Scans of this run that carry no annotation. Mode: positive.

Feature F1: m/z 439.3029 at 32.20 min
Peak m/z	abundance
56.9780	7
67.0331	1
70.9430	1
80.9631	2
95.0781	2
97.0490	1
102.1380	4
109.0071	2
121.0551	2
148.9390	1
150.8510	1
327.1120	87
379.2020	8
383.2180	100

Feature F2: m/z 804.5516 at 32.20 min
Peak m/z	abundance
86.0441	14
146.9330	17
184.1010	60
185.1151	15
186.0831	6
313.2981	4
489.3161	2
495.2450	4
551.4010	11
599.5170	9
607.4710	8
621.5820	100
663.4780	4
745.5320	35

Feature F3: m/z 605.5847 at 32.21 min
Peak m/z	abundance
69.0090	6
80.9781	9
85.0350	7
95.0290	6
97.1180	8
109.0350	7
265.2691	10
273.2601	5
299.3230	59
300.3030	46
346.3580	44
347.3680	75
571.6160	100
588.6170	6

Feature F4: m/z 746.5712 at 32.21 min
Peak m/z	abundance
86.0721	3
104.1340	1
124.9651	1
146.9770	2
184.0791	100
185.1091	3
286.3190	21
605.5500	3
605.8530	1
622.4510	2

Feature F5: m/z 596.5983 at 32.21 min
Peak m/z	abundance
59.9821	7
95.0930	6
109.1341	8
111.0790	4
256.2720	8
266.2670	23
274.2880	7
284.2981	88
301.9590	5
302.3541	76
543.3890	3
560.6671	22
578.5961	100
579.0471	5

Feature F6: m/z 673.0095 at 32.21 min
Peak m/z	abundance
381.6720	61
382.0760	18
382.7150	33
396.8951	22
423.7390	49
438.7041	29
465.8730	100
466.3160	15
480.9281	19
508.0181	71
522.9760	44
549.7930	72
550.1210	74
615.2751	16

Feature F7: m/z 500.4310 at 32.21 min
Peak m/z	abundance
58.9510	28
75.0620	13
83.0930	19
97.0050	20
117.0181	18
203.0920	67
226.2781	16
335.2410	15
387.2281	16
388.3740	14
398.4101	23
437.0870	20
440.3551	17
444.3380	100

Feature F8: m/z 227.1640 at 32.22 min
Peak m/z	abundance
54.9530	100
56.9960	2
68.9340	3
72.9891	20
79.0471	2
81.0380	2
83.0171	50
85.0501	2
95.1060	3
107.0830	2
109.0350	2
121.1241	3
153.1170	2
208.9910	9

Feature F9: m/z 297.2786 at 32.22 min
Peak m/z	abundance
54.9040	33
56.9840	23
69.0260	13
71.0440	11
73.0141	27
80.9990	20
82.9780	12
85.0830	9
91.0270	26
224.9910	45
227.0361	100
228.9870	17
280.9690	15
282.9561	29

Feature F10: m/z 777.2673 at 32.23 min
Peak m/z	abundance
221.0101	34
223.0751	60
224.1040	34
225.1190	60
226.0040	42
227.0500	66
228.0800	34
239.0811	40
240.1040	39
241.0440	100
241.9820	45
300.0220	33
301.0161	45
301.9630	41

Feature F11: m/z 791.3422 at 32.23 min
Peak m/z	abundance
86.0931	4
147.0600	2
184.1051	100
185.0130	3
262.2101	2
264.2550	9
314.3570	10
315.3240	23
587.5101	1
651.4880	4
668.7861	2
733.4581	2
733.8370	2
775.3430	5

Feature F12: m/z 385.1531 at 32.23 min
Peak m/z	abundance
72.9581	25
91.0611	19
149.0170	32
166.9950	32
223.1010	40
225.0320	57
227.0460	100
229.0000	19
239.0290	17
241.0890	36
297.0760	25
299.0001	23
301.0540	43
358.8350	32

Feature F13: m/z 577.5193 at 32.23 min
Peak m/z	abundance
66.9681	32
68.9751	38
71.0200	52
81.0310	48
83.0730	49
95.0820	100
97.1280	45
109.0141	63
121.0790	31
123.0700	25
135.1290	30
148.9771	28
239.1490	54
265.1800	49

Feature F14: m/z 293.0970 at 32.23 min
Peak m/z	abundance
56.9281	9
59.0050	10
69.0211	5
81.0560	8
95.1111	7
101.0571	86
121.0360	6
123.0370	100
149.0200	34
153.0990	6
163.0910	6
191.1030	5
196.9790	11
275.1291	12

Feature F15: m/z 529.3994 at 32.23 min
Peak m/z	abundance
102.0750	10
104.1080	60
105.0780	19
127.1100	4
155.9840	4
184.0580	100
185.1550	24
267.0620	4
369.0860	7
369.4190	12
453.1941	5
474.2261	11
512.4370	41
513.2670	7

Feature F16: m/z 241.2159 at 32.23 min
Peak m/z	abundance
54.9500	51
57.0150	100
69.0460	55
70.9800	27
73.0480	27
82.9970	38
95.0750	31
109.1121	28
111.1351	48
121.1480	27
156.9520	27
185.1601	34
213.1960	26
223.1370	76

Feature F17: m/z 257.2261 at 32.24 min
Peak m/z	abundance
57.0051	100
69.0690	32
71.0190	29
81.0780	28
94.9990	39
108.1150	57
108.9730	31
135.9551	28
142.0481	30
147.0080	25
158.8760	31
173.1020	24
183.1020	35
201.1650	39

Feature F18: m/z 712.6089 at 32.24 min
Peak m/z	abundance
80.9250	15
95.0390	22
339.2721	36
396.7121	10
411.4170	14
413.6711	12
439.2570	11
465.7870	15
508.0090	9
571.5250	100
571.9380	22
579.6930	10
605.6501	12
677.6820	49

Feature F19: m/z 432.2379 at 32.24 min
Peak m/z	abundance
56.9810	37
71.0570	55
83.0130	12
85.0411	26
98.9441	70
119.0410	100
120.0670	46
123.1061	13
135.1300	36
136.0771	16
141.1730	16
149.0750	45
210.9161	11
363.2241	12

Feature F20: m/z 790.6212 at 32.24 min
Peak m/z	abundance
86.0560	4
125.0070	2
146.9730	1
184.0580	100
185.0340	23
186.0401	11
187.0250	1
607.6350	2
666.5981	2
731.4930	5

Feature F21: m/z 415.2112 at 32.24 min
Peak m/z	abundance
73.0070	9
74.0050	4
100.9040	2
110.9961	4
119.0971	100
120.0810	60
128.8890	3
132.9191	2
135.0630	2
151.0281	2
202.1480	3
216.1571	2
344.8681	6
346.0540	20

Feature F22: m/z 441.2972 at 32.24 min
Peak m/z	abundance
56.9650	8
69.0650	6
83.0350	6
94.9920	6
99.1050	100
109.0640	7
158.9550	19
181.0740	7
265.1950	7
315.0951	11
341.2860	6
352.0941	36
381.3240	22
385.1550	7

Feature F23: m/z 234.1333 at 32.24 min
Peak m/z	abundance
42.9491	10
44.9200	17
55.0391	13
56.9641	10
83.0400	23
89.0180	16
111.0490	59
129.0450	13
155.0160	64
173.0260	100
192.0091	7
199.2280	14
217.0700	94
219.2070	8

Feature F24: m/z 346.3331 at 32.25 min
Peak m/z	abundance
56.9800	39
60.9961	33
67.0181	44
69.0360	75
70.9770	35
82.9811	82
95.0550	54
96.9990	64
98.9990	100
102.1180	64
122.9561	60
135.0511	59
149.0391	40
328.2800	42

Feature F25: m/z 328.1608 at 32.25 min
Peak m/z	abundance
57.0140	6
73.0270	5
91.0600	8
98.9690	15
111.0911	4
154.0960	5
221.0970	68
225.0990	26
226.9450	5
233.0110	5
234.0250	7
238.2560	4
239.0110	100
310.2230	4

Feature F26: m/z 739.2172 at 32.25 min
Peak m/z	abundance
73.0850	8
86.0590	3
91.0180	6
149.0141	11
167.0161	8
184.0860	100
185.0750	16
221.1091	26
224.9740	34
227.0100	6
239.0830	32
295.1890	8
298.9590	17
556.6090	5

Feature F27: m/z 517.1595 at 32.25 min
Peak m/z	abundance
72.9830	18
91.0161	12
102.0420	11
149.0031	13
166.9580	10
220.9321	76
225.0811	69
227.1141	8
239.0670	100
284.9470	15
294.9991	11
355.1130	20
358.8860	11
359.3330	7

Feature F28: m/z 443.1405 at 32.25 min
Peak m/z	abundance
57.0110	7
71.0451	13
121.0880	6
139.0421	14
149.0390	4
157.0500	2
167.0461	3
185.0860	29
203.1781	100
221.0471	4
222.0551	4
239.1430	4
240.0190	4
315.2041	3

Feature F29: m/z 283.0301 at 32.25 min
Peak m/z	abundance
54.9240	16
55.9160	3
57.0010	2
83.0570	1
84.0181	1
88.0950	49
89.0900	20
142.1230	97
143.0780	100
144.9880	1
241.9011	1
265.8200	2
268.0440	2
269.9920	2

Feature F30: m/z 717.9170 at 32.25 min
Peak m/z	abundance
184.1570	76
386.8491	85
401.7990	26
428.7630	48
470.8560	50
485.9420	27
495.7121	23
512.9540	100
516.7161	25
523.9810	32
544.9221	30
581.1440	36
593.9880	25
608.0360	42

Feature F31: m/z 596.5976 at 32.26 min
Peak m/z	abundance
81.0770	10
243.2880	8
266.1490	17
267.1690	8
284.2271	37
284.7361	6
285.3370	39
302.0100	10
302.3761	13
303.2220	21
313.2350	10
541.3961	16
561.6460	9
579.6310	100

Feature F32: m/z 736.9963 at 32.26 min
Peak m/z	abundance
183.9780	39
262.1021	36
384.8330	87
442.4420	40
467.1790	44
468.9450	72
483.8221	36
511.0220	69
513.9110	41
552.9561	77
584.9560	35
617.6470	38
619.5990	100
659.0360	72

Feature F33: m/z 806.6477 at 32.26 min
Peak m/z	abundance
86.0620	6
125.0760	2
146.9671	4
184.1270	100
184.7740	2
601.5710	3
623.5510	14
747.5840	7
806.6461	14

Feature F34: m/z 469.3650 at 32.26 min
Peak m/z	abundance
57.0201	40
71.0341	50
81.0991	48
83.0520	76
95.0621	39
97.0450	32
111.0621	42
147.0420	41
312.9210	49
355.3260	30
357.8410	34
359.1970	31
441.7970	32
451.3981	100

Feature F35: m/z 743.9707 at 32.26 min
Peak m/z	abundance
184.0300	81
412.6721	20
413.0330	16
426.7920	15
441.8841	14
454.8690	36
468.7900	26
469.7510	25
470.0910	15
496.7711	40
511.8900	69
525.7770	25
538.9560	100
620.9000	63

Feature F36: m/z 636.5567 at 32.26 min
Peak m/z	abundance
81.0160	12
95.0921	15
183.9950	17
250.1100	20
262.2470	78
263.2631	100
282.2950	30
337.2331	60
339.2280	58
339.6581	15
470.8540	13
600.7671	15
601.5341	61
618.6920	59

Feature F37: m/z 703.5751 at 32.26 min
Peak m/z	abundance
86.0510	3
125.0410	2
183.9971	100
185.0580	20
185.9900	7
449.2881	1

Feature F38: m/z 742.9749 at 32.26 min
Peak m/z	abundance
184.0470	100
226.0240	9
241.0200	8
383.8411	8
411.8900	15
453.8510	17
468.7190	9
495.8800	22
510.8030	8
511.5550	8
524.9891	13
537.7480	50
577.7720	8
619.8500	28

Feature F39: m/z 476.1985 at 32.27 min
Peak m/z	abundance
123.0990	28
142.0350	100
223.0260	39
225.0050	29
226.0630	43
226.9690	39
227.8790	35
239.0581	31
240.1140	36
241.1030	43
242.0961	40
298.0911	35
301.9200	29
372.0481	87

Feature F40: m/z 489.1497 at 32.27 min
Peak m/z	abundance
73.0291	15
74.0920	10
91.0440	11
105.0340	74
119.0010	16
122.9790	52
148.9250	25
166.9341	20
328.3021	15
377.1530	20
400.9211	53
410.9870	40
411.4000	19
418.9240	100

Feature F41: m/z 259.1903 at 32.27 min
Peak m/z	abundance
54.9610	40
56.9411	58
69.0060	35
82.9910	27
98.9351	39
100.9880	64
111.0660	36
123.1251	100
129.1240	56
146.9760	47
159.0681	28
161.1040	25
175.0871	41
216.9870	48

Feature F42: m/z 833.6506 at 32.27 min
Peak m/z	abundance
86.1090	11
146.9060	11
147.9570	2
184.0700	58
185.0790	9
225.0991	2
341.2770	2
355.0731	2
628.6171	6
649.5040	8
650.6180	100
651.6500	3
774.2141	3
774.5891	44

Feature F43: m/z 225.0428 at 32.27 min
Peak m/z	abundance
54.9880	100
56.9650	4
69.0440	4
73.0311	20
81.0920	2
83.0640	56
95.0380	4
107.0790	2
109.0831	3
121.0750	3
123.0980	3
149.0381	2
171.0770	2
209.0350	12

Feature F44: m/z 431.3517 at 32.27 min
Peak m/z	abundance
56.9471	12
91.0440	20
123.1060	11
148.9960	17
151.0100	14
164.9720	17
166.0131	12
167.0270	83
193.0530	11
207.0860	18
343.1271	13
358.9091	15
361.0081	100
413.3790	11

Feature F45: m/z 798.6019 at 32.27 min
Peak m/z	abundance
86.1111	4
184.0811	100
185.0161	4
250.2961	10
251.2920	7
252.3150	7
253.2730	5
264.2480	79
265.2860	55
282.2701	6
283.3250	5
601.6010	12
619.6511	18
781.7401	15

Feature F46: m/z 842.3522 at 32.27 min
Peak m/z	abundance
86.0880	10
88.0980	11
121.0650	4
146.8280	3
183.2190	2
184.0460	100
185.0880	6
442.8510	3
478.1380	5
601.5811	4
608.4891	3
637.5030	5
659.5471	10
783.7881	3

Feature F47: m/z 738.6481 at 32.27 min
Peak m/z	abundance
86.1121	3
183.9630	100
184.8520	3
185.1680	17
186.0850	15
222.1930	2
467.4110	7
481.6530	2
535.8840	3
551.3951	2
599.5660	16
618.0580	3
681.2581	4
681.6000	4

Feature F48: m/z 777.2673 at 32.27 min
Peak m/z	abundance
86.0910	12
146.9841	30
184.0910	60
250.2511	11
252.2760	9
264.2600	100
282.2130	8
465.1721	3
575.5500	22
597.5220	70
600.6481	9
602.6750	7
618.6671	6
721.5710	38

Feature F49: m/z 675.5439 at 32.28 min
Peak m/z	abundance
184.1060	100
338.3180	4
369.4530	2
383.7900	6
426.7101	3
440.7070	3
441.0930	4
467.7030	4
468.1580	3
509.7141	4
510.0290	4
524.8580	3
551.9970	10
657.5780	3

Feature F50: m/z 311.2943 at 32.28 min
Peak m/z	abundance
56.9481	10
69.0311	7
71.0870	5
72.9891	16
81.0520	4
83.0880	6
85.0411	4
91.0080	15
95.0810	4
123.1291	4
221.0730	69
225.1110	39
226.9451	7
238.9720	100

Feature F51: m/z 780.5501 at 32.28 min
Peak m/z	abundance
86.0861	7
146.9521	15
184.1181	31
250.2630	12
252.2701	9
264.2461	100
282.2761	8
354.3950	3
575.5740	11
597.5391	36
600.6440	9
602.6710	8
618.6750	5
721.5600	19

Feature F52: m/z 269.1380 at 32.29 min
Peak m/z	abundance
54.9200	55
57.0490	100
68.9870	15
70.9810	61
83.0091	17
84.9821	17
95.0310	17
98.9980	92
100.0031	52
149.0430	22
158.1290	58
168.0291	17
196.2060	19
228.1770	38

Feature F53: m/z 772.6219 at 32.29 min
Peak m/z	abundance
73.0571	13
149.0981	41
167.1411	34
184.0791	35
221.1611	100
225.0950	100
227.0461	16
238.9400	87
239.2991	44
281.0750	16
295.1201	60
299.0490	88
355.0280	13
369.1380	45

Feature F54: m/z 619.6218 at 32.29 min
Peak m/z	abundance
95.0570	3
250.2350	9
251.2290	8
252.2880	11
253.2620	9
264.2830	100
265.2680	83
283.3101	15
354.3321	3
387.7931	2
429.7330	3
495.9011	2
601.6550	13
619.6251	56

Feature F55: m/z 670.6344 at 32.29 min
Peak m/z	abundance
74.0161	8
85.1210	5
264.3050	5
280.3330	5
283.2340	10
298.2411	8
300.3340	14
301.3421	6
319.3400	7
397.2240	7
614.4481	7
634.3820	8
634.6990	27
652.7200	100

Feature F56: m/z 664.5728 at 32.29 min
Peak m/z	abundance
262.1681	4
264.2300	4
395.2371	3
439.2371	12
440.2000	14
495.2790	39
496.2740	100
540.8760	6
551.3350	20
552.3521	92
607.4190	6
608.4800	52
622.8780	4
647.6171	9

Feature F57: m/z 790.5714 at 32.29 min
Peak m/z	abundance
86.1080	5
125.0600	2
184.0780	100
185.0571	23
186.0910	10
607.4420	2
607.7520	1
649.5620	2
666.5601	1
731.5101	8

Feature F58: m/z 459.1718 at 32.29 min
Peak m/z	abundance
73.0300	26
148.9290	68
149.9830	23
159.0730	94
166.9581	63
167.9090	21
222.0680	41
225.0390	83
226.0570	71
239.0580	70
240.0670	76
299.0291	61
300.0990	59
383.3661	100

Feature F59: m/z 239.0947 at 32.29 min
Peak m/z	abundance
44.9720	17
56.9901	32
73.0070	30
74.0720	12
89.0190	16
91.1050	37
92.0800	17
97.1260	12
123.0801	13
137.9920	15
142.0050	29
183.9730	22
194.0190	19
222.0880	100

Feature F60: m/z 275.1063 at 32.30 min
Peak m/z	abundance
56.9971	12
95.1271	20
105.0070	100
107.0891	14
121.1640	13
123.0591	36
135.0340	13
147.1521	11
149.1010	18
163.0400	10
165.1291	17
197.0190	51
201.1411	24
257.1740	28

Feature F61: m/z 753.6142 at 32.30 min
Peak m/z	abundance
86.0311	4
124.9930	2
148.9561	1
184.0820	100
185.0320	26
186.0170	12
221.0430	1
225.0450	2
238.9971	2
299.0960	2
570.6550	6
572.5370	1

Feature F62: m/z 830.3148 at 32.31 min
Peak m/z	abundance
86.1040	9
146.9490	6
184.0961	100
185.0350	21
186.0190	4
221.1231	4
223.0420	35
225.0700	9
279.1390	5
625.5550	3
647.5601	31
650.6810	16
668.5740	6
771.4960	12

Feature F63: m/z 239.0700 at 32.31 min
Peak m/z	abundance
45.0321	37
57.0590	31
67.0000	11
69.0141	11
73.0350	41
81.1050	12
89.0400	25
91.0431	60
95.1040	15
105.0191	26
119.0680	10
123.0460	13
183.0871	15
221.1040	100

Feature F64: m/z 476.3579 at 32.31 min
Peak m/z	abundance
91.1211	13
149.0531	55
166.9660	49
221.0851	79
225.0401	96
227.0320	14
239.0220	100
281.1430	16
295.0901	77
299.0750	81
313.0351	19
355.0291	14
369.0951	75
381.3770	24

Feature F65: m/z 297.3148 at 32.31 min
Peak m/z	abundance
54.9460	22
56.9810	29
69.0210	22
70.9130	13
72.9840	31
81.0540	13
91.0870	27
93.0650	14
97.1100	16
225.0220	43
226.0320	20
227.0830	100
228.9980	14
283.0180	13

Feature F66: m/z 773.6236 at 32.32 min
Peak m/z	abundance
149.0520	31
167.0361	28
184.0990	100
221.0630	61
222.0831	29
225.0670	63
226.0680	25
238.9730	78
240.0650	37
295.1560	35
296.1071	23
299.0490	54
300.1201	32
369.1540	23

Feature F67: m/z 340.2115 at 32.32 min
Peak m/z	abundance
54.9320	47
56.9631	100
69.0200	37
71.0670	36
83.0180	47
88.0380	32
100.0120	56
182.1270	29
209.0560	34
210.2191	64
227.1960	51
249.1750	43
267.2660	31
277.0231	29

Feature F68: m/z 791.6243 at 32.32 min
Peak m/z	abundance
86.0170	3
125.0640	2
146.9560	2
184.0430	65
185.0060	15
186.0970	11
314.3070	100
315.0150	2
608.4730	4
645.7440	1
667.6691	3
732.4060	3
732.8310	4
774.3160	24

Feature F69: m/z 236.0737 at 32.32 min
Peak m/z	abundance
55.9650	11
57.0120	43
58.0261	16
77.0081	13
81.0840	6
95.0250	50
104.0860	19
105.0720	14
107.1251	6
135.1290	10
140.9200	63
179.0870	13
180.1380	30
219.0641	100

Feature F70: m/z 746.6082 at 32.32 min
Peak m/z	abundance
86.0290	3
146.9541	4
184.0531	100
185.0430	16
286.3120	4
287.0010	1
504.3321	1
601.6850	3
606.6741	4
623.5470	10

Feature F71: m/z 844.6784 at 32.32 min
Peak m/z	abundance
70.9940	2
85.9830	6
87.0901	1
124.9750	1
146.9100	1
184.0480	100
185.0650	15
186.2290	5
522.5190	1
569.6690	1
663.5520	2
666.8850	1
787.7090	5

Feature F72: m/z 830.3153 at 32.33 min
Peak m/z	abundance
86.0820	7
146.9900	4
184.0331	100
185.0741	10
186.1360	5
221.1610	4
223.0551	34
224.0211	11
224.8801	11
279.0170	4
295.0520	5
648.5831	37
651.6561	7
772.6280	12

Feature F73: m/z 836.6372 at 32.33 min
Peak m/z	abundance
86.0861	7
125.0061	3
146.9791	3
184.0630	100
185.1100	3
186.0300	1
631.5710	1
652.6530	4
653.7010	29
777.6290	15

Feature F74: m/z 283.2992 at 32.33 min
Peak m/z	abundance
54.9231	10
57.0031	2
83.0561	1
88.0950	38
97.1150	1
142.0641	100

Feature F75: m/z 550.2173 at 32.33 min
Peak m/z	abundance
222.0370	9
223.0550	11
226.0270	8
238.9890	6
240.1190	13
241.0341	17
356.7340	38
383.6790	7
384.8090	100
426.8250	60
441.2321	6
468.8630	27
497.2860	12
510.8790	11

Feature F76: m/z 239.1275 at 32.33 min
Peak m/z	abundance
44.9101	31
56.9980	35
68.9920	11
73.0070	45
81.0300	11
89.1020	26
91.0610	62
95.0231	16
105.0461	28
109.0570	13
123.0720	20
133.0940	18
137.0891	13
221.0641	100

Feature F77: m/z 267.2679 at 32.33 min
Peak m/z	abundance
56.9740	100
68.9820	26
81.0600	23
82.9810	19
95.0110	30
97.0720	23
98.9641	26
101.0750	20
109.0370	40
121.1190	19
123.0591	29
137.1140	19
149.0360	23
249.0600	22

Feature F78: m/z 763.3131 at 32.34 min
Peak m/z	abundance
86.0741	3
87.1050	1
104.0661	1
125.0430	2
184.0901	100
185.0641	25
186.0380	18
187.1140	4
629.3080	1
639.6020	1
746.3460	2

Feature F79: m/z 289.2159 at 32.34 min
Peak m/z	abundance
56.9390	54
69.0611	43
95.0371	47
98.9830	45
106.9961	56
120.8930	41
136.9590	40
145.1411	54
159.1261	48
177.0950	42
187.0341	40
215.1330	74
229.0500	66
271.1541	100

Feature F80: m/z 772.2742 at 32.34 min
Peak m/z	abundance
184.1201	35
221.1130	47
222.0930	31
223.1000	32
225.0470	48
226.0710	37
239.1150	67
240.0830	45
241.0300	39
299.0280	31
300.0910	30
314.2950	57
315.3011	100
592.5430	50

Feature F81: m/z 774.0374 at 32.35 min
Peak m/z	abundance
149.0341	15
167.0340	13
221.1021	30
223.0771	12
225.0231	30
227.0461	15
239.0850	49
240.0860	13
241.1071	14
295.0980	17
299.0950	23
300.1200	12
301.1000	13
314.3000	100

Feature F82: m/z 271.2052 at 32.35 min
Peak m/z	abundance
54.9150	40
56.9660	91
71.0630	66
80.9970	42
88.0331	55
95.0201	64
99.0411	46
109.1430	63
142.0461	59
147.0551	48
155.0070	39
211.0650	60
229.0980	100
253.2040	60

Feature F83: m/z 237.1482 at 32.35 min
Peak m/z	abundance
56.9600	100
58.9331	69
81.1150	59
83.0170	85
92.9990	88
95.0100	92
107.0850	70
109.0681	67
121.1130	70
123.0500	58
135.0690	89
161.1060	65
219.0981	69
220.0890	98

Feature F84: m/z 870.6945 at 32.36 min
Peak m/z	abundance
86.0800	5
125.0110	1
184.0330	100
185.0890	17
186.1730	3
509.7640	1
634.3190	1
667.4760	2
674.9810	1
689.3010	1
689.6940	3
781.6951	2
813.5200	4
813.8330	3

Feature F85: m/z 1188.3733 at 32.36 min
Peak m/z	abundance
149.1330	14
221.0781	16
223.0250	13
224.8521	10
268.9140	8
284.9360	31
299.0261	38
345.1190	8
355.0910	100
359.0591	45
415.2160	31
427.3310	9
429.0210	20
631.4510	8

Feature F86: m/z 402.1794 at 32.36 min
Peak m/z	abundance
98.9990	95
100.0751	35
149.0630	26
167.0311	23
221.0610	42
222.0331	59
225.0350	73
225.9821	100
239.1670	51
240.0141	60
295.0580	26
296.0721	95
300.0070	38
314.0780	27

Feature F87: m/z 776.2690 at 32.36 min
Peak m/z	abundance
146.9611	59
184.0260	75
221.1010	60
223.0950	60
225.0450	70
227.0150	68
238.9820	100
240.0670	66
297.1550	49
301.0700	59
315.2720	59
510.9080	55
593.5710	89
652.7340	52

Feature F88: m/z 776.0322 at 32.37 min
Peak m/z	abundance
184.0251	69
221.9850	42
223.0461	56
224.9760	46
227.0930	46
239.1670	65
240.9500	65
427.8070	42
469.7350	43
511.9630	100
543.9451	54
579.8740	80
607.0571	59
716.9280	56

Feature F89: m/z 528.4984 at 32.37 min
Peak m/z	abundance
57.0441	2
58.9140	2
85.1021	10
87.0160	2
89.0330	3
97.0381	3
102.0890	100
104.0421	20
184.0530	25
283.2831	6
402.7411	5
471.2171	2
493.3560	2
510.5150	5

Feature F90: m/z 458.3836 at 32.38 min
Peak m/z	abundance
74.0831	12
109.0240	20
118.9441	9
121.0160	13
127.1441	89
152.9720	15
180.9860	41
194.0870	11
199.1401	24
203.1501	32
308.3220	100
311.2520	14
358.8090	10
440.1660	10

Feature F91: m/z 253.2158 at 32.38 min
Peak m/z	abundance
57.0111	69
68.9591	35
81.0410	30
83.0610	32
95.0630	40
97.0370	30
99.0030	76
109.0690	32
123.1161	30
141.0101	70
155.0220	24
179.0670	36
197.0890	100
235.1500	25

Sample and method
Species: Homo sapiens
Mass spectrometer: Orbitrap Eclipse
Material: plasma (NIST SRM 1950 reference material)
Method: MS/MS in quadrupole linear ion trap
Dataset: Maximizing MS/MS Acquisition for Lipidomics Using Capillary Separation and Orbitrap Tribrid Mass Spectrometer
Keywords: lipidomics, nanoLC, tribrid instrument
